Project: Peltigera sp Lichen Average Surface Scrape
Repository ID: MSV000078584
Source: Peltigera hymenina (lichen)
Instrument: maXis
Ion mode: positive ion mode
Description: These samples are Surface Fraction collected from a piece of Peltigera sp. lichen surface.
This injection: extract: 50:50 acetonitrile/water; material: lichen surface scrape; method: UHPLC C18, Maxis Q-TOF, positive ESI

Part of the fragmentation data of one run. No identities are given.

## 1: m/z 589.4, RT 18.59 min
ms2 <- data.frame(mass_to_charge = c(68.3, 147.1, 173.1, 227.0, 239.5, 248.9, 304.5, 317.1, 345.3, 361.9, 412.3, 523.4, 528.4, 537.7, 572.8, 587.4, 587.5, 589.4),
  h = c(119, 97, 146, 95, 87, 101, 93, 95, 107, 91, 87, 115, 91, 91, 91, 137, 151, 1000))

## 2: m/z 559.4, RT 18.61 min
ms2 <- data.frame(mass_to_charge = c(209.0, 226.9, 277.4, 279.0, 298.9, 315.0, 343.1, 427.9, 477.0, 495.3, 495.8, 498.9, 503.0, 553.8, 556.8, 557.4, 559.4, 559.5),
  h = c(81, 90, 98, 83, 85, 77, 79, 75, 87, 75, 79, 75, 79, 77, 124, 149, 1000, 115))

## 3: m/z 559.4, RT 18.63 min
ms2 <- data.frame(mass_to_charge = c(130.0, 148.9, 159.0, 172.6, 173.1, 227.0, 235.1, 282.3, 481.4, 513.4, 514.4, 514.7, 556.8, 557.4, 559.1, 559.4, 559.5, 559.5),
  h = c(43, 52, 70, 52, 49, 83, 48, 44, 45, 53, 56, 49, 51, 64, 164, 1000, 44, 61))

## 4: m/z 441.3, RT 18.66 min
ms2 <- data.frame(mass_to_charge = c(121.0, 129.8, 150.3, 222.2, 226.9, 239.9, 305.0, 306.9, 315.3, 358.5, 401.0, 435.5, 438.3, 438.4, 439.2, 439.4, 441.3, 441.4),
  h = c(117, 126, 117, 115, 154, 115, 119, 196, 112, 128, 119, 128, 156, 196, 119, 134, 1000, 115))

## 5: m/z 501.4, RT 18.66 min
ms2 <- data.frame(mass_to_charge = c(60.6, 122.1, 155.8, 159.0, 165.0, 226.9, 252.9, 266.0, 284.1, 294.9, 320.9, 388.9, 405.2, 427.8, 441.3, 493.4, 499.4, 501.4),
  h = c(67, 61, 65, 71, 67, 279, 60, 60, 60, 61, 92, 60, 69, 67, 67, 72, 92, 1000))

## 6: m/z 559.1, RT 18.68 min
ms2 <- data.frame(mass_to_charge = c(86.9, 132.9, 205.7, 249.1, 299.2, 302.9, 346.9, 347.0, 413.3, 457.0, 500.7, 513.8, 543.0, 557.1, 557.4, 559.1, 559.4, 559.5),
  h = c(11, 12, 11, 11, 12, 11, 13, 14, 12, 12, 12, 13, 13, 18, 15, 1000, 490, 17))

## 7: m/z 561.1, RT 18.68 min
ms2 <- data.frame(mass_to_charge = c(274.7, 278.0, 344.9, 357.1, 374.5, 376.1, 389.1, 455.0, 513.1, 514.4, 525.8, 549.4, 559.1, 559.4, 561.0, 561.1, 561.4, 561.5),
  h = c(25, 32, 22, 24, 23, 23, 29, 22, 25, 23, 27, 22, 1000, 548, 24, 278, 76, 33))

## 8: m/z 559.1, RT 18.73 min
ms2 <- data.frame(mass_to_charge = c(107.4, 159.0, 182.0, 206.2, 216.9, 217.1, 303.1, 316.0, 318.2, 358.1, 379.4, 382.3, 396.2, 462.5, 493.1, 527.8, 559.1, 559.4),
  h = c(40, 40, 38, 45, 56, 37, 40, 36, 36, 40, 44, 36, 47, 38, 36, 48, 1000, 474))

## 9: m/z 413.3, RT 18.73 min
ms2 <- data.frame(mass_to_charge = c(90.4, 121.1, 123.1, 135.0, 135.8, 157.1, 249.8, 259.3, 273.7, 287.7, 288.1, 323.8, 353.2, 371.2, 410.3, 411.2, 413.3, 413.4),
  h = c(59, 63, 65, 79, 63, 66, 72, 59, 87, 80, 59, 72, 73, 57, 68, 74, 1000, 201))

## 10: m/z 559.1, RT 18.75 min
ms2 <- data.frame(mass_to_charge = c(157.1, 184.4, 301.1, 343.1, 356.9, 357.2, 363.2, 373.2, 378.2, 428.1, 505.4, 519.5, 521.0, 556.4, 556.8, 557.4, 559.1, 559.4),
  h = c(95, 91, 77, 75, 82, 75, 81, 81, 74, 79, 75, 75, 89, 93, 77, 128, 716, 1000))

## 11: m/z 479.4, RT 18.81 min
ms2 <- data.frame(mass_to_charge = c(221.2, 223.2, 225.1, 236.2, 242.5, 250.2, 266.2, 288.1, 321.3, 345.3, 363.3, 421.4, 426.3, 459.4, 461.4, 462.4, 477.4, 479.4),
  h = c(205, 84, 95, 87, 91, 181, 167, 84, 173, 86, 222, 280, 99, 147, 618, 147, 123, 1000))

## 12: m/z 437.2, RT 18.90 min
ms2 <- data.frame(mass_to_charge = c(116.0, 139.1, 276.2, 283.3, 301.2, 304.7, 320.9, 344.3, 357.3, 358.3, 383.3, 389.2, 406.1, 419.4, 421.4, 435.4, 437.2, 437.4),
  h = c(102, 92, 118, 90, 88, 92, 92, 82, 134, 190, 86, 100, 106, 90, 126, 136, 1000, 182))

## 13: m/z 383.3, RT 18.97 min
ms2 <- data.frame(mass_to_charge = c(82.8, 108.0, 162.3, 184.9, 236.3, 244.9, 245.9, 261.4, 276.5, 283.6, 317.8, 319.1, 367.0, 381.2, 381.3, 383.2, 383.3),
  h = c(88, 68, 79, 77, 72, 86, 82, 89, 68, 102, 79, 88, 100, 77, 70, 75, 1000))

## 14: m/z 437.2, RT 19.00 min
ms2 <- data.frame(mass_to_charge = c(111.0, 124.5, 130.0, 232.9, 301.0, 301.2, 301.3, 320.9, 357.2, 357.4, 357.5, 359.4, 371.2, 382.3, 397.4, 421.4, 435.3, 437.2),
  h = c(91, 97, 86, 91, 101, 152, 105, 101, 105, 163, 91, 97, 93, 93, 97, 117, 113, 1000))

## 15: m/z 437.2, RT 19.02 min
ms2 <- data.frame(mass_to_charge = c(115.7, 121.5, 217.1, 254.9, 287.7, 291.2, 301.0, 301.3, 357.1, 357.4, 375.4, 419.4, 421.4, 423.4, 423.5, 437.2, 437.4, 437.4),
  h = c(84, 71, 101, 95, 73, 73, 73, 76, 100, 276, 84, 100, 81, 76, 86, 1000, 82, 76))

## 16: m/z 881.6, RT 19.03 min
ms2 <- data.frame(mass_to_charge = c(54.7, 92.7, 196.5, 217.1, 218.1, 226.9, 266.0, 301.2, 315.2, 430.9, 437.2, 457.0, 529.0, 539.4, 569.4, 658.4, 814.2, 881.6),
  h = c(81, 89, 89, 1000, 287, 239, 107, 105, 88, 95, 93, 84, 96, 89, 89, 83, 96, 174))

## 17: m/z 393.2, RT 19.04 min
ms2 <- data.frame(mass_to_charge = c(48.2, 55.8, 74.2, 110.1, 113.0, 167.4, 181.0, 185.0, 195.1, 220.5, 253.2, 313.2, 331.2, 349.2, 367.2, 368.2, 391.3, 393.2),
  h = c(39, 41, 44, 48, 40, 44, 46, 39, 41, 42, 42, 60, 106, 47, 52, 40, 42, 1000))

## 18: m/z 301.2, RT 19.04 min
ms2 <- data.frame(mass_to_charge = c(85.8, 99.8, 133.1, 133.4, 169.2, 171.0, 175.6, 175.9, 177.1, 182.4, 185.8, 199.1, 229.5, 236.7, 301.1, 301.1, 301.2, 301.3),
  h = c(62, 58, 58, 62, 70, 64, 70, 73, 65, 62, 81, 64, 73, 81, 62, 196, 1000, 66))

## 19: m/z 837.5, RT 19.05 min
ms2 <- data.frame(mass_to_charge = c(116.9, 173.1, 179.5, 221.2, 226.9, 236.2, 250.2, 261.1, 266.2, 334.3, 362.3, 408.3, 409.3, 455.1, 455.3, 456.3, 566.9, 837.6),
  h = c(151, 413, 146, 324, 178, 162, 320, 146, 413, 189, 192, 493, 208, 132, 406, 194, 308, 1000))

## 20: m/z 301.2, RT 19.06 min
ms2 <- data.frame(mass_to_charge = c(50.6, 153.7, 184.9, 185.9, 193.6, 195.1, 255.0, 257.2, 259.1, 261.6, 266.9, 272.2, 276.2, 283.2, 284.8, 285.1, 301.1, 301.2),
  h = c(27, 29, 44, 26, 28, 27, 28, 27, 28, 28, 40, 34, 29, 30, 34, 31, 191, 1000))

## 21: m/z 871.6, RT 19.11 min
ms2 <- data.frame(mass_to_charge = c(209.2, 226.9, 266.0, 301.2, 393.5, 455.3, 461.4, 533.2, 534.3, 592.3, 593.3, 594.3, 764.8, 867.6, 868.6, 869.5, 871.2, 871.6),
  h = c(84, 150, 104, 88, 96, 94, 94, 281, 224, 292, 1000, 363, 88, 159, 313, 90, 128, 799))

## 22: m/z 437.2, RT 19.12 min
ms2 <- data.frame(mass_to_charge = c(159.0, 249.7, 258.0, 301.0, 309.2, 345.2, 357.4, 358.1, 366.3, 367.2, 371.2, 387.5, 422.4, 434.4, 435.4, 437.2, 437.3, 437.4),
  h = c(96, 123, 92, 110, 98, 96, 268, 92, 90, 90, 125, 102, 94, 102, 160, 1000, 209, 135))

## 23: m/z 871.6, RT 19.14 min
ms2 <- data.frame(mass_to_charge = c(227.0, 301.2, 371.2, 441.3, 461.4, 498.9, 533.3, 534.3, 592.3, 593.3, 594.3, 595.3, 815.8, 867.6, 868.6, 871.2, 871.6, 871.8),
  h = c(237, 136, 136, 165, 125, 129, 373, 167, 447, 532, 417, 159, 159, 280, 184, 252, 1000, 129))

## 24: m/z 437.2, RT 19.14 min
ms2 <- data.frame(mass_to_charge = c(99.0, 179.2, 184.2, 237.8, 252.9, 254.1, 301.2, 303.2, 357.4, 358.4, 371.2, 373.2, 398.3, 399.4, 434.4, 435.3, 437.2, 437.4),
  h = c(80, 72, 77, 82, 96, 72, 72, 77, 170, 132, 116, 75, 88, 88, 82, 83, 1000, 114))

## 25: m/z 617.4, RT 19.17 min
ms2 <- data.frame(mass_to_charge = c(173.1, 219.1, 225.2, 263.2, 311.3, 337.1, 362.9, 446.6, 465.4, 467.8, 559.1, 598.5, 614.5, 615.4, 615.5, 615.6, 617.2, 617.4),
  h = c(139, 98, 94, 242, 98, 118, 90, 100, 98, 105, 98, 85, 102, 124, 258, 139, 92, 1000))

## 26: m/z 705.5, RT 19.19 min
ms2 <- data.frame(mass_to_charge = c(159.0, 217.1, 227.0, 301.2, 317.9, 358.3, 362.9, 401.9, 430.9, 498.9, 567.0, 687.7, 693.8, 701.4, 702.6, 703.6, 705.2, 705.5),
  h = c(159, 92, 242, 115, 84, 100, 201, 82, 152, 82, 89, 94, 84, 82, 87, 117, 110, 1000))

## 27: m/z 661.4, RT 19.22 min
ms2 <- data.frame(mass_to_charge = c(46.2, 159.0, 221.2, 266.0, 301.2, 336.7, 378.9, 399.1, 456.3, 496.1, 597.1, 601.5, 613.1, 619.0, 622.6, 638.9, 658.9, 661.4),
  h = c(87, 94, 104, 122, 100, 104, 92, 104, 87, 98, 90, 94, 96, 104, 92, 98, 90, 1000))

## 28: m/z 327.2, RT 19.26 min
ms2 <- data.frame(mass_to_charge = c(91.0, 107.2, 121.0, 132.3, 137.0, 158.7, 159.0, 257.1, 260.0, 261.1, 267.2, 284.3, 316.7, 325.2, 325.3, 327.1, 327.2),
  h = c(52, 73, 70, 63, 52, 56, 50, 61, 63, 166, 45, 63, 80, 49, 56, 54, 1000))

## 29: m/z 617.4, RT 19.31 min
ms2 <- data.frame(mass_to_charge = c(200.1, 263.2, 265.3, 298.9, 337.1, 363.9, 479.0, 482.3, 557.6, 599.5, 600.1, 614.3, 614.6, 615.1, 615.5, 615.6, 617.4, 617.6),
  h = c(87, 70, 63, 66, 74, 83, 64, 63, 67, 66, 64, 70, 69, 73, 135, 93, 1000, 87))

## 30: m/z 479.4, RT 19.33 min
ms2 <- data.frame(mass_to_charge = c(79.5, 123.1, 186.1, 265.1, 295.0, 353.3, 402.4, 421.4, 422.4, 440.3, 441.3, 461.3, 461.4, 462.4, 474.6, 477.3, 477.4, 479.4),
  h = c(89, 71, 87, 74, 71, 78, 79, 98, 119, 100, 163, 73, 588, 216, 81, 76, 101, 1000))
